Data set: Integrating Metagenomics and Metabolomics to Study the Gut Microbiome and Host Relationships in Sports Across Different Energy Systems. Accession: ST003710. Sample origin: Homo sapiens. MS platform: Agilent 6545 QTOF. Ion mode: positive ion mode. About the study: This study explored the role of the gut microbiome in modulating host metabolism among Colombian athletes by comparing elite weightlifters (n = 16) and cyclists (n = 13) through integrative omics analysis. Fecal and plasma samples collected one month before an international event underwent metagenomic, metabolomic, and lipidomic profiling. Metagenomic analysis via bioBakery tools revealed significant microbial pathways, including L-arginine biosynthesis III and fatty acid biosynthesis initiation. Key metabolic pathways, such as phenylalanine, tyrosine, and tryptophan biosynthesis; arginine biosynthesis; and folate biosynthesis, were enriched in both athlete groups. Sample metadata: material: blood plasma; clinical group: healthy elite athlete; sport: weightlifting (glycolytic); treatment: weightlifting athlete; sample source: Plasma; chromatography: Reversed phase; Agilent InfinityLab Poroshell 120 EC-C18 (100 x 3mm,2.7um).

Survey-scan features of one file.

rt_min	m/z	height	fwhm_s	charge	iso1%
11.60	436.283	3.3e3	4	-	-
11.60	282.279	2.3e3	4	-	-
11.60	619.492	1.5e3	11	-	-
11.60	339.345	1.3e3	12	-	-
11.61	363.290	1.9e3	6	-	-
11.61	781.556	1.8e3	21	-	-
11.61	528.309	1.7e3	5	-	-
11.63	249.185	7.7e3	4	-	-
11.63	949.628	3.4e3	4	-	-
11.63	566.306	2.5e3	11	-	-
11.64	596.263	6.3e3	9	1	36
11.64	1017.637	5.7e3	7	-	-
11.64	1022.636	2.3e3	5	-	-
11.64	782.457	1.6e3	6	-	-
11.66	762.979	7.7e3	5	2	85
11.66	166.063	5.7e3	6	-	-
11.66	1010.647	5.2e3	5	2	137
11.66	314.029	4.2e3	6	-	-
11.66	1047.595	3.8e3	6	1	70
11.66	1091.598	3.7e3	6	1	72
11.66	567.263	2.9e3	7	1	38
11.66	508.824	2.9e3	6	-	-
11.66	312.030	2.8e3	7	-	-
11.66	1017.129	2.7e3	4	-	-
11.66	240.099	2.2e3	8	-	-
11.66	267.646	2.1e3	4	-	-
11.66	419.257	1.5e3	4	-	-
11.66	769.965	1.4e3	4	-	-
11.66	280.079	1.3e3	5	-	-
11.68	599.441	7.5e3	6	1	28
11.68	1043.137	6.7e3	5	2	142
11.68	507.325	5.4e3	6	2	93
11.68	570.355	3.9e3	5	-	-
11.68	1045.141	3.4e3	6	1	84
11.68	550.259	2.2e3	7	1	45
11.68	897.690	2.0e3	5	-	-
11.68	81.937	2.0e3	13	-	-
11.68	352.186	1.6e3	6	-	-
11.68	770.514	1.5e3	5	-	-
11.68	798.421	1.4e3	4	2	89
11.68	554.257	1.3e3	7	-	-
11.69	1063.670	6.5e3	5	1	58
11.69	754.990	5.4e3	6	2	98
11.69	841.343	4.3e3	9	1	51
11.69	552.260	4.2e3	8	-	-
11.69	450.358	4.2e3	5	1	44
11.69	613.420	4.0e3	8	1	34
11.69	1027.663	3.3e3	5	2	142
11.69	1014.155	3.1e3	5	-	-
11.69	780.997	2.5e3	6	2	89
11.69	795.973	2.1e3	5	2	79
11.69	1030.165	1.7e3	4	-	-
11.69	549.307	1.7e3	4	-	-
11.69	599.268	1.7e3	10	-	-
11.69	792.573	1.3e3	8	-	-
11.71	538.309	8.1e3	10	1	40
11.71	568.338	7.8e3	8	1	24
11.71	1035.639	6.3e3	4	-	-
11.71	459.249	5.7e3	10	-	-
11.71	1074.596	5.2e3	7	1	49
11.71	1065.651	3.6e3	7	1	78
11.71	1094.600	3.3e3	8	1	63
11.71	591.263	3.0e3	10	1	60
11.71	480.335	2.8e3	8	-	-
11.71	564.316	2.6e3	8	-	-
11.71	580.292	2.6e3	10	-	-
11.71	765.985	2.3e3	6	-	-
11.71	1042.590	2.2e3	7	-	-
11.71	584.311	1.9e3	7	-	-
11.71	757.489	1.9e3	6	-	-
11.71	783.457	1.8e3	5	-	-
11.71	600.263	1.7e3	10	-	-
11.71	1084.571	1.6e3	6	-	-
11.71	1037.643	1.5e3	7	-	-
11.71	1055.637	1.4e3	6	-	-
11.71	578.256	1.2e3	10	-	-
11.73	402.357	8.0e3	9	1	30
11.73	508.339	5.7e3	6	-	-
11.73	533.786	2.4e3	5	-	-
11.73	863.321	1.6e3	4	-	-
11.73	1039.671	1.5e3	9	-	-
11.73	688.329	1.4e3	4	-	-
11.73	602.275	1.4e3	8	-	-
11.73	475.221	1.4e3	7	-	-
11.73	620.248	1.3e3	4	-	-
11.73	588.233	1.2e3	4	-	-
11.74	585.229	5.7e3	5	1	29
11.74	618.247	3.7e3	6	-	-
11.74	663.244	3.7e3	7	1	44
11.74	653.217	3.1e3	4	1	41
11.74	341.269	3.1e3	4	-	-
11.74	606.297	2.8e3	4	-	-
11.74	601.246	2.2e3	6	1	46
11.74	579.263	2.2e3	7	-	-
11.74	645.185	1.7e3	6	-	-
11.74	616.287	1.5e3	5	-	-
11.74	820.526	1.5e3	8	-	-
11.76	634.291	5.3e3	5	1	29
11.76	643.187	2.7e3	4	-	-
11.76	748.542	2.0e3	9	-	-
